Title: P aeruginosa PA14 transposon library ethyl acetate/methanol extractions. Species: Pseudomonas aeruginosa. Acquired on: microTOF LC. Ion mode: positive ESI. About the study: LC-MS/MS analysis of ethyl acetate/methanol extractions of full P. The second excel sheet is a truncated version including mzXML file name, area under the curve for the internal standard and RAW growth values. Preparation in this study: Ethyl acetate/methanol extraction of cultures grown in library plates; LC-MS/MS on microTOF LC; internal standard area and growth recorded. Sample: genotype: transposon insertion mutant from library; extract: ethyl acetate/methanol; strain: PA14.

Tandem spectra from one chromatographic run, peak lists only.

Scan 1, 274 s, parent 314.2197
130.070 0.139
146.059 0.210
156.079 0.124
159.069 0.659
160.070 0.172
162.056 0.348
172.078 1.000
174.057 0.169
175.060 0.187
176.073 0.386
184.081 0.371
187.093 0.139
198.093 0.210
200.110 0.184
202.091 0.213
210.089 0.195
211.095 0.195
296.210 0.202

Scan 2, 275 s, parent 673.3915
144.990 0.231
162.084 0.133
169.052 0.174
187.058 0.138
211.137 0.226
212.136 0.133
315.108 0.743
333.123 0.297
339.296 0.190
357.192 0.144
357.306 0.149
381.262 1.000
382.268 0.313
503.250 0.466
504.262 0.169
525.218 0.154
527.325 0.307
529.360 0.164

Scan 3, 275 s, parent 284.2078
146.062 0.280
147.067 0.186
158.063 0.093
159.070 0.522
160.078 0.122
168.088 0.087
172.075 0.245
174.057 0.165
175.065 0.672
176.069 0.115
184.078 0.336
185.086 0.291
186.060 1.000
188.075 0.320
198.101 0.124
199.072 0.118
200.070 0.250
202.088 0.113

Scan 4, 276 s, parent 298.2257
145.051 0.039
158.062 0.041
159.070 0.809
160.074 0.117
172.078 1.000
173.085 0.145
184.080 0.089
185.085 0.027
186.093 0.096
187.100 0.021
196.083 0.020
198.095 0.077
199.103 0.028
210.096 0.029
296.204 0.121

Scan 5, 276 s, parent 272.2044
93.051 0.032
128.047 0.029
146.065 0.058
158.059 0.025
159.070 0.408
160.074 0.063
168.084 0.025
172.079 0.274
173.125 0.027
174.088 0.047
175.062 0.074
184.078 0.163
185.089 0.135
186.061 0.288
187.093 0.023
198.097 0.042
270.190 0.375
272.201 1.000

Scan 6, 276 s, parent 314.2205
67.057 0.125
123.125 0.129
158.063 0.200
159.068 1.000
159.159 0.236
160.075 0.200
162.056 0.289
172.079 0.686
175.064 0.743
176.076 0.164
183.070 0.204
186.087 0.361
188.074 0.386
198.094 0.332
212.107 0.200
216.104 0.550
224.117 0.146
296.209 0.246

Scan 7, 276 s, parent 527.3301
169.048 0.185
211.130 1.000
233.084 0.116
253.025 0.162
274.155 0.231
298.220 0.162
329.157 0.191
357.198 0.873
358.193 0.376
381.268 0.728
381.813 0.133
382.266 0.370
525.482 0.156

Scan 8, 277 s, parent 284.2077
146.063 0.513
159.069 0.304
172.092 0.096
173.088 0.073
174.054 0.224
175.066 0.894
176.076 0.091
184.079 0.385
185.085 0.128
186.060 1.000
188.074 0.162
189.077 0.089
198.097 0.095
199.102 0.096
200.073 0.100
201.083 0.099
202.093 0.091
284.204 0.615

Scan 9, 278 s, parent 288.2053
130.070 0.034
146.062 0.097
147.071 0.130
148.072 0.027
158.059 0.021
159.068 0.121
162.060 0.052
172.077 0.029
174.059 0.048
175.065 1.000
176.069 0.124
186.058 0.299
187.065 0.041
188.075 0.284
189.078 0.067
190.082 0.023
202.092 0.057
286.190 0.284

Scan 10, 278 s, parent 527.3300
118.092 0.051
170.052 0.113
171.060 0.054
211.135 0.270
213.140 0.051
310.261 0.097
357.190 0.736
358.194 0.102
381.261 0.488
381.393 0.051
382.277 0.148
412.189 0.078
419.246 0.084
423.267 0.084
434.245 0.078
527.326 1.000

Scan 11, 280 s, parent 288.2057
146.062 0.082
147.069 0.205
159.072 0.117
160.076 0.024
172.078 0.057
174.055 0.074
175.065 1.000
176.070 0.135
186.057 0.407
187.060 0.074
188.073 0.288
189.078 0.073
200.072 0.049
202.088 0.073
286.188 0.445

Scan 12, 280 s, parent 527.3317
71.050 0.171
181.073 0.141
187.064 0.166
203.035 0.180
211.137 0.644
212.131 0.156
229.164 0.254
240.103 0.132
301.177 0.117
317.136 0.122
329.162 0.268
357.191 0.834
358.191 0.268
363.259 0.137
369.139 0.146
381.258 1.000
484.294 0.117
524.644 0.122

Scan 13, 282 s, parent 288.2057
146.063 0.152
147.070 0.201
158.061 0.030
159.072 0.060
172.078 0.072
174.059 0.041
175.065 1.000
176.070 0.104
186.057 0.530
187.061 0.097
188.073 0.391
189.078 0.089
200.075 0.094
201.081 0.041
202.090 0.097
214.092 0.043
231.121 0.022
286.188 0.610

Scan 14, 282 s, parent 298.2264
145.054 0.040
158.060 0.062
159.070 0.931
160.075 0.192
172.078 1.000
173.083 0.185
183.068 0.108
184.077 0.133
186.091 0.054
196.077 0.035
198.091 0.113
199.101 0.061
200.104 0.040
210.095 0.081
211.097 0.038
212.107 0.042
224.108 0.051
296.202 0.428

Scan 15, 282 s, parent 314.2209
144.045 0.165
158.058 0.239
159.069 1.000
160.076 0.163
162.058 0.340
170.060 0.139
172.079 0.484
174.060 0.108
175.062 0.374
176.072 0.148
184.077 0.956
185.084 0.421
188.070 0.173
196.077 0.110
198.091 0.254
214.122 0.114
224.115 0.112
312.197 0.283

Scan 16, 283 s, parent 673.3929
111.044 0.128
168.038 0.109
169.051 0.128
211.133 0.502
288.210 0.117
315.108 0.743
316.115 0.196
333.110 0.370
357.195 0.291
362.045 0.109
374.152 0.113
381.263 1.000
382.259 0.400
411.179 0.121
503.242 0.856
504.233 0.124
505.264 0.136
527.323 0.287

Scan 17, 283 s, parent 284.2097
117.967 0.039
146.062 0.166
147.068 0.088
159.073 0.148
168.090 0.042
172.078 0.186
173.085 0.077
174.055 0.071
175.066 0.331
184.077 0.173
185.084 0.217
186.058 1.000
188.074 0.108
198.095 0.099
200.078 0.079
201.080 0.064
202.090 0.110
214.091 0.045

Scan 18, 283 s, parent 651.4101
85.029 0.132
99.079 0.088
101.056 0.093
111.047 0.099
111.115 0.096
129.051 0.107
135.113 0.115
153.056 0.154
153.130 1.000
171.140 0.750
183.077 0.146
189.153 0.132
226.973 0.091
275.116 0.124
293.125 0.113
361.237 0.104
506.354 0.110
549.330 0.096

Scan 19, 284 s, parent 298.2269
145.054 0.035
146.059 0.020
158.063 0.036
159.070 0.906
160.074 0.110
172.078 1.000
173.083 0.226
183.067 0.027
184.077 0.068
185.087 0.031
186.090 0.050
198.092 0.061
199.099 0.028
210.095 0.025
212.109 0.040
296.203 0.070

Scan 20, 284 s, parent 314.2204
146.061 0.262
158.062 0.233
159.069 1.000
160.074 0.334
162.053 0.436
172.076 0.735
174.061 0.215
175.065 0.590
184.078 0.709
185.088 0.160
188.072 0.276
198.093 0.294
200.104 0.238
203.098 0.177
210.092 0.264
214.113 0.183
227.095 0.174
296.205 0.195

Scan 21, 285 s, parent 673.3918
171.159 0.098
187.057 0.069
211.132 0.093
288.198 0.060
315.105 0.864
316.106 0.175
317.204 0.064
333.115 0.116
357.181 0.071
361.242 0.058
379.254 0.080
381.263 1.000
382.264 0.182
428.880 0.067
476.219 0.076
503.241 0.242
527.323 0.262
528.328 0.084

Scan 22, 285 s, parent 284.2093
146.063 0.141
147.069 0.057
159.069 0.150
160.073 0.029
168.079 0.028
172.076 0.061
174.059 0.060
175.065 0.358
176.069 0.054
184.079 0.159
186.056 1.000
187.059 0.047
188.072 0.162
189.085 0.057
198.101 0.029
200.071 0.079
201.077 0.060
214.086 0.027

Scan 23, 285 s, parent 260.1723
104.051 0.109
133.064 0.112
146.064 0.225
147.067 0.457
160.069 0.082
161.095 0.075
172.078 0.112
175.067 1.000
176.064 0.127
186.063 0.109
188.068 0.154
189.077 0.079
190.095 0.075
202.091 0.112
212.935 0.090
214.080 0.075
258.148 0.172

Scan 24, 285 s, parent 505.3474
83.083 0.078
85.026 0.101
91.063 0.080
109.105 0.069
111.110 0.098
112.128 0.064
135.116 0.213
153.130 1.000
154.130 0.069
171.139 0.696
172.143 0.114
177.004 0.064
189.152 0.089
243.145 0.064
284.144 0.066
405.857 0.101
458.101 0.080
503.337 0.089

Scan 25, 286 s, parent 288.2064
130.068 0.020
146.063 0.071
147.070 0.191
159.069 0.025
172.077 0.035
174.059 0.052
175.066 1.000
176.070 0.146
177.075 0.021
186.058 0.285
187.060 0.066
188.074 0.239
189.080 0.047
200.081 0.026
202.085 0.044
286.189 0.363

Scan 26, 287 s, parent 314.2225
146.059 0.101
158.063 0.236
159.070 1.000
160.076 0.274
162.058 0.153
172.079 0.595
174.057 0.069
175.064 0.291
176.074 0.133
184.077 0.126
186.090 0.093
188.071 0.182
198.093 0.157
214.126 0.056
216.106 0.113
230.120 0.056
296.206 0.148
312.230 0.057

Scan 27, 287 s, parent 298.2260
145.049 0.053
159.069 0.746
160.074 0.117
161.082 0.049
172.077 1.000
173.084 0.365
183.071 0.178
184.077 0.195
185.086 0.058
196.075 0.162
197.085 0.140
198.095 0.059
199.093 0.053
210.095 0.335
211.099 0.189
212.111 0.100
224.109 0.128
296.204 0.863

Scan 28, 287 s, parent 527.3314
111.044 0.106
169.054 0.226
171.134 0.087
187.057 0.143
211.133 1.000
212.145 0.091
213.143 0.102
217.104 0.121
279.148 0.117
317.216 0.098
331.021 0.098
331.195 0.098
337.993 0.121
357.189 0.834
358.202 0.223
381.264 0.728
382.269 0.385
423.262 0.091

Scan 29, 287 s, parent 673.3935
153.130 0.075
199.085 0.094
211.134 0.532
267.055 0.102
270.179 0.075
315.111 0.922
316.107 0.180
332.170 0.073
333.127 0.124
357.197 0.202
381.264 0.799
382.272 0.355
383.695 0.097
399.194 0.070
503.255 0.272
504.247 0.175
527.324 1.000
528.321 0.220

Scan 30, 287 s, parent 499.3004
169.047 0.107
183.103 0.494
184.105 0.132
187.064 0.126
188.065 0.054
211.135 0.183
271.154 0.047
286.222 0.047
289.195 0.047
323.135 0.058
329.160 0.595
330.164 0.114
353.237 1.000
354.228 0.132
357.187 0.367
358.192 0.076
419.232 0.062
494.263 0.049

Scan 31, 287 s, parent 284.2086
146.062 0.106
147.068 0.039
159.069 0.257
160.071 0.053
168.081 0.068
172.075 0.114
173.083 0.071
174.059 0.071
175.066 0.439
184.079 0.265
185.085 0.168
186.059 1.000
188.072 0.215
192.070 0.059
200.073 0.073
201.081 0.055
202.089 0.144
214.087 0.040

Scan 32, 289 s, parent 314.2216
146.060 0.379
159.071 1.000
162.058 0.188
172.075 0.460
173.080 0.104
174.057 0.104
175.065 0.769
176.068 0.150
183.067 0.129
184.072 0.249
185.087 0.127
188.073 0.447
189.072 0.161
198.093 0.172
202.088 0.181
212.116 0.138
296.201 0.191
312.233 0.513

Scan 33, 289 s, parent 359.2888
107.090 0.313
111.078 0.364
115.077 0.242
135.116 0.283
136.119 0.283
153.129 1.000
187.040 0.263
229.158 0.252
234.145 0.303
249.105 0.212
357.234 0.242

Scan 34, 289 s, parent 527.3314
169.048 0.200
187.057 0.221
211.132 0.679
212.136 0.110
229.158 0.086
265.173 0.104
283.060 0.090
289.195 0.086
309.060 0.138
335.221 0.097
357.192 0.914
358.186 0.141
379.262 0.128
380.915 0.104
381.265 1.000
382.262 0.238
483.481 0.114
525.290 0.079

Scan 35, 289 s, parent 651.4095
85.029 0.061
97.066 0.065
109.105 0.066
111.074 0.045
135.119 0.096
147.067 0.075
153.130 1.000
154.133 0.074
171.140 0.627
172.145 0.051
187.066 0.045
189.153 0.068
193.086 0.044
239.095 0.054
275.105 0.057
293.118 0.054
348.254 0.042
361.235 0.169

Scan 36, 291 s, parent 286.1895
146.066 0.127
147.069 0.113
148.077 0.024
160.080 0.032
169.089 0.028
172.079 0.030
174.059 0.072
175.064 0.562
176.073 0.128
186.057 1.000
187.058 0.121
188.073 0.260
189.078 0.037
200.074 0.058
201.077 0.073
202.087 0.100
284.203 0.034

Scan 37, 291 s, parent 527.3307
73.096 0.153
149.087 0.119
166.093 0.080
183.095 0.111
187.058 0.269
211.134 1.000
212.134 0.122
215.074 0.086
238.073 0.091
331.169 0.143
357.191 0.835
358.191 0.109
379.228 0.080
381.263 0.796
382.266 0.376
383.283 0.096
481.241 0.086
525.334 0.083

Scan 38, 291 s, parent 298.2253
81.068 0.083
159.072 1.000
168.088 0.112
169.081 0.092
172.076 0.717
173.084 0.148
176.073 0.113
183.074 0.125
184.076 0.546
185.088 0.190
186.093 0.113
187.096 0.067
188.091 0.075
196.065 0.073
197.084 0.065
198.093 0.113
210.098 0.125
296.204 0.354

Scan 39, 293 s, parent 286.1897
146.063 0.096
147.070 0.073
174.058 0.101
175.065 0.302
176.069 0.043
186.058 1.000
187.061 0.120
188.073 0.142
189.075 0.027
200.072 0.095
201.080 0.042
202.090 0.059

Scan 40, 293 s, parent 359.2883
93.075 0.311
105.048 0.265
107.090 0.606
115.077 0.151
127.038 0.205
135.124 0.447
153.130 1.000
154.133 0.220
171.134 0.159
172.136 0.356
176.056 0.242
211.116 0.182
220.934 0.205
249.106 0.303
260.169 0.235
286.233 0.242
305.105 0.144
357.269 0.174

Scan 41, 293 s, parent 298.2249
142.073 0.080
143.093 0.096
145.051 0.082
146.061 0.106
159.070 1.000
160.074 0.181
172.081 0.685
173.081 0.110
175.068 0.118
184.078 0.799
185.084 0.635
186.094 0.287
188.070 0.114
198.094 0.544
199.108 0.116
210.094 0.201
211.097 0.227
223.100 0.068

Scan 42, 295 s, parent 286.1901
146.065 0.124
147.069 0.046
174.057 0.056
175.065 0.422
176.071 0.048
184.081 0.028
186.058 1.000
187.059 0.151
188.072 0.230
189.076 0.052
200.072 0.051
201.084 0.036
202.086 0.083
214.090 0.051

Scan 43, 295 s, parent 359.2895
69.071 0.160
85.029 0.090
95.088 0.179
96.088 0.094
107.083 0.113
109.100 0.198
115.029 0.156
123.125 0.156
135.122 0.443
153.132 1.000
171.137 0.212
202.118 0.141
204.071 0.099
248.111 0.090
249.126 0.132
258.165 0.127
267.107 0.137

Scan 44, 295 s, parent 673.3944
129.056 0.038
167.006 0.034
187.064 0.048
211.133 0.274
315.107 0.857
316.116 0.087
329.123 0.037
333.116 0.109
335.116 0.031
357.191 0.154
361.236 0.076
381.262 1.000
382.267 0.204
503.243 0.435
504.243 0.093
527.322 0.297
528.326 0.073
529.327 0.046

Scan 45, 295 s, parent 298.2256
159.071 1.000
160.079 0.214
168.079 0.206
172.080 0.458
173.083 0.306
183.061 0.088
184.077 0.846
185.085 0.688
186.090 0.413
192.087 0.075
196.074 0.063
198.095 0.156
210.096 0.423
211.096 0.260
212.108 0.131
228.139 0.100
242.155 0.117
296.203 0.327

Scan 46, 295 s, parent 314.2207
145.055 0.127
146.061 0.388
147.070 0.114
158.068 0.127
159.069 0.614
160.078 0.203
172.078 0.490
174.059 0.439
175.065 0.647
176.069 0.292
184.079 0.325
188.074 0.426
189.077 0.282
198.094 0.490
227.088 0.165
241.141 0.150
296.208 0.119
312.232 1.000

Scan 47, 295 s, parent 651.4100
85.030 0.077
97.068 0.030
111.116 0.033
129.059 0.065
135.119 0.187
136.121 0.028
147.066 0.039
153.056 0.031
153.130 1.000
154.136 0.095
157.051 0.033
171.140 0.692
172.141 0.039
189.153 0.067
201.082 0.027
239.096 0.052
275.115 0.034
293.127 0.049

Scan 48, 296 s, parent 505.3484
69.076 0.063
81.071 0.038
83.083 0.041
95.085 0.030
96.088 0.035
97.065 0.083
101.062 0.029
109.105 0.037
121.103 0.036
135.118 0.267
136.126 0.032
144.078 0.038
153.130 1.000
171.139 0.332
189.156 0.049
221.067 0.038
269.101 0.048
287.172 0.032

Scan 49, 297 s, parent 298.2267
158.062 0.037
159.070 1.000
160.076 0.149
167.072 0.034
168.084 0.070
172.078 0.665
173.082 0.133
183.069 0.031
184.077 0.830
185.083 0.417
186.093 0.128
187.098 0.047
198.094 0.181
199.098 0.059
200.110 0.037
214.120 0.041
228.139 0.027
296.208 0.060

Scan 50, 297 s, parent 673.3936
153.125 0.073
169.046 0.152
183.103 0.092
205.093 0.063
211.130 0.241
315.108 0.614
316.112 0.073
333.115 0.085
357.188 0.140
358.186 0.071
361.243 0.162
381.261 1.000
382.253 0.087
475.218 0.067
503.250 0.357
504.249 0.118
527.320 0.354
528.332 0.095

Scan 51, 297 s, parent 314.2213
146.063 0.238
158.065 0.227
159.068 0.594
160.074 0.130
162.061 0.120
172.078 0.636
174.060 0.164
175.063 0.853
176.072 0.301
184.079 0.293
185.084 0.166
186.055 0.246
188.074 0.393
189.081 0.173
198.092 0.215
200.077 0.293
202.082 0.126
312.230 1.000

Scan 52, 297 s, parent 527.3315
153.130 0.068
155.100 0.098
169.048 0.119
187.060 0.145
211.132 0.981
212.138 0.194
259.115 0.068
287.150 0.083
317.193 0.090
357.190 0.864
358.188 0.066
363.240 0.064
380.244 0.094
381.267 1.000
382.263 0.177
454.290 0.102
525.314 0.124
525.656 0.136

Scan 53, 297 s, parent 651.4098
81.073 0.056
83.089 0.064
135.121 0.221
136.126 0.065
145.113 0.052
153.050 0.076
153.129 1.000
171.142 0.908
183.069 0.056
183.872 0.054
189.146 0.280
199.180 0.073
239.088 0.065
270.787 0.056
293.131 0.062
336.191 0.108
341.283 0.076
361.233 0.134

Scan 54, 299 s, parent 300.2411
159.070 0.624
160.080 0.049
168.081 0.047
172.078 0.279
173.084 0.055
174.089 0.022
184.077 0.292
185.085 0.178
186.092 0.107
198.092 0.049
298.219 1.000

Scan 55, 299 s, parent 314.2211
146.061 0.274
147.070 0.101
158.060 0.084
159.070 0.839
160.074 0.127
172.077 0.380
174.058 0.176
175.065 0.712
176.067 0.169
184.076 0.142
185.086 0.123
186.088 0.140
188.073 0.649
189.079 0.121
198.092 0.255
212.115 0.102
226.122 0.109
312.234 1.000

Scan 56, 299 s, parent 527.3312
120.088 0.046
169.053 0.082
177.114 0.042
183.106 0.041
187.063 0.047
188.061 0.046
211.132 0.997
212.132 0.083
245.117 0.044
280.118 0.056
286.189 0.042
329.174 0.073
331.171 0.061
357.191 0.648
358.193 0.137
381.263 1.000
382.270 0.175
525.294 0.055

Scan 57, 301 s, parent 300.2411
159.070 0.520
160.076 0.064
161.079 0.021
168.081 0.059
172.080 0.301
173.083 0.054
184.079 0.454
185.086 0.192
186.093 0.088
198.092 0.028
199.095 0.037
298.220 1.000

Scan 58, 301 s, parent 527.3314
115.077 0.035
168.120 0.041
169.047 0.184
183.068 0.047
187.064 0.122
193.122 0.036
211.132 0.591
212.132 0.044
229.144 0.062
250.113 0.059
329.165 0.069
357.189 0.796
358.192 0.123
359.176 0.039
381.263 1.000
382.262 0.105
383.261 0.070
507.775 0.039

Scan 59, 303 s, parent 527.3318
144.078 0.065
168.117 0.059
169.050 0.149
187.062 0.069
211.134 0.717
212.132 0.091
221.143 0.066
229.149 0.065
304.861 0.059
339.178 0.047
357.192 0.812
358.200 0.116
375.202 0.052
381.263 1.000
382.270 0.283
383.266 0.052
524.578 0.047
525.294 0.062

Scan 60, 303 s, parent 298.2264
158.069 0.052
159.070 0.732
160.074 0.094
168.083 0.106
172.078 0.427
173.083 0.102
174.059 0.022
177.047 0.037
180.782 0.023
183.076 0.023
184.079 1.000
185.086 0.580
186.095 0.170
187.098 0.040
198.093 0.091
199.101 0.058
200.112 0.021
214.127 0.035

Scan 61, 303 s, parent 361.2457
97.066 0.326
107.090 0.391
111.085 0.326
135.117 0.206
153.130 1.000
154.134 0.239
171.143 0.228
176.065 0.315
216.129 0.261
345.157 0.283

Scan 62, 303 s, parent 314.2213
145.059 0.099
146.065 0.440
147.073 0.122
158.063 0.158
159.073 0.321
162.060 0.287
172.077 0.160
173.091 0.112
174.057 0.354
175.066 0.863
176.065 0.265
182.104 0.094
186.066 0.107
188.072 1.000
209.099 0.127
221.115 0.102
228.092 0.173
312.225 0.456

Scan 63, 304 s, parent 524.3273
85.035 0.074
89.061 0.077
124.985 0.090
133.089 0.112
144.086 0.136
153.133 0.162
187.061 0.072
211.133 0.722
245.108 0.197
263.122 0.127
287.142 0.109
298.220 0.114
300.226 0.081
302.196 0.090
339.178 0.081
357.190 1.000
381.262 1.000
419.246 0.090

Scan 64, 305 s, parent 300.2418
159.070 1.000
160.075 0.107
168.085 0.039
172.078 0.521
173.085 0.091
184.078 0.304
185.086 0.166
186.093 0.092
187.090 0.025
198.093 0.028
214.124 0.030
298.220 0.878

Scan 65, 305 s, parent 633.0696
89.061 0.319
122.066 0.176
133.087 0.517
144.081 0.132
166.094 0.414
215.099 0.110
221.143 0.125
240.143 0.125
254.142 0.150
289.163 0.205
300.237 0.117
317.159 0.139
379.163 0.132
383.433 0.110
568.451 0.194
629.384 0.114
630.403 0.168
633.061 1.000

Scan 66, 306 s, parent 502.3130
83.089 0.114
95.090 0.053
107.087 0.150
113.109 0.083
135.121 0.337
143.093 0.059
153.130 1.000
171.140 0.675
172.162 0.053
178.935 0.047
189.156 0.055
190.043 0.047
233.083 0.055
257.067 0.059
323.090 0.065
359.200 0.055
481.297 0.085
500.676 0.067

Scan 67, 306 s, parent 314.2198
146.058 0.078
159.068 0.458
162.059 0.106
172.079 0.211
174.057 0.144
175.065 0.271
176.073 0.112
184.079 0.072
187.091 0.087
188.072 0.076
189.079 0.088
199.067 0.058
200.066 0.163
245.112 0.118
263.124 0.168
296.332 0.085
312.197 0.183
314.217 1.000

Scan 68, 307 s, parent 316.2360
130.059 0.077
146.060 0.090
158.062 0.074
159.069 1.000
160.071 0.212
162.057 0.441
172.077 0.126
173.077 0.077
174.057 0.070
175.065 0.489
186.094 0.243
188.073 0.134
189.073 0.074
214.123 0.070
242.153 0.110
298.215 0.156
299.224 0.095
314.213 0.723

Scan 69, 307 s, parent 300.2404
85.029 0.051
130.068 0.062
159.070 0.697
160.074 0.050
161.069 0.048
163.989 0.057
168.069 0.051
172.078 0.766
173.088 0.064
184.080 0.622
186.090 0.294
200.075 0.087
203.098 0.076
212.119 0.069
277.957 0.071
285.166 0.058
298.219 1.000
298.351 0.137

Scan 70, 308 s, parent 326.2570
146.026 0.063
159.070 0.574
160.079 0.108
172.077 0.926
173.084 0.204
174.090 0.072
184.077 0.282
185.089 0.118
186.095 0.127
187.098 0.068
190.037 0.057
198.091 0.356
199.098 0.182
200.114 0.068
210.092 0.072
214.128 0.060
225.113 0.084
324.235 1.000

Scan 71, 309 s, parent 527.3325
169.050 0.065
187.064 0.036
207.061 0.017
211.133 0.548
212.136 0.074
229.149 0.027
263.050 0.016
287.128 0.017
305.133 0.019
357.193 0.545
358.197 0.082
359.187 0.033
381.266 0.543
382.266 0.103
383.277 0.030
423.264 0.020
496.705 0.018
527.325 1.000

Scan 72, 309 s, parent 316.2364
132.052 0.064
146.067 0.072
159.071 0.636
160.070 0.112
162.055 0.162
163.074 0.093
172.070 0.083
173.086 0.095
174.054 0.124
175.066 0.538
185.084 0.077
186.089 0.120
188.080 0.130
216.098 0.083
227.104 0.077
263.112 0.130
314.217 0.770
316.232 1.000

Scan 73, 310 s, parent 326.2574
159.070 0.503
160.076 0.140
172.078 1.000
173.088 0.139
183.067 0.041
184.079 0.389
185.088 0.137
186.098 0.069
187.101 0.040
198.095 0.481
199.102 0.096
210.099 0.054
211.101 0.062
212.106 0.048
226.127 0.033
268.172 0.032
303.172 0.033
324.236 0.926

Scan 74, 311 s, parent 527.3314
85.026 0.031
169.051 0.122
185.006 0.030
187.059 0.063
198.115 0.030
204.072 0.040
211.133 1.000
212.135 0.087
247.148 0.034
270.185 0.034
315.210 0.033
329.146 0.033
357.195 0.788
358.196 0.061
359.197 0.054
381.265 0.924
382.268 0.221
383.271 0.039
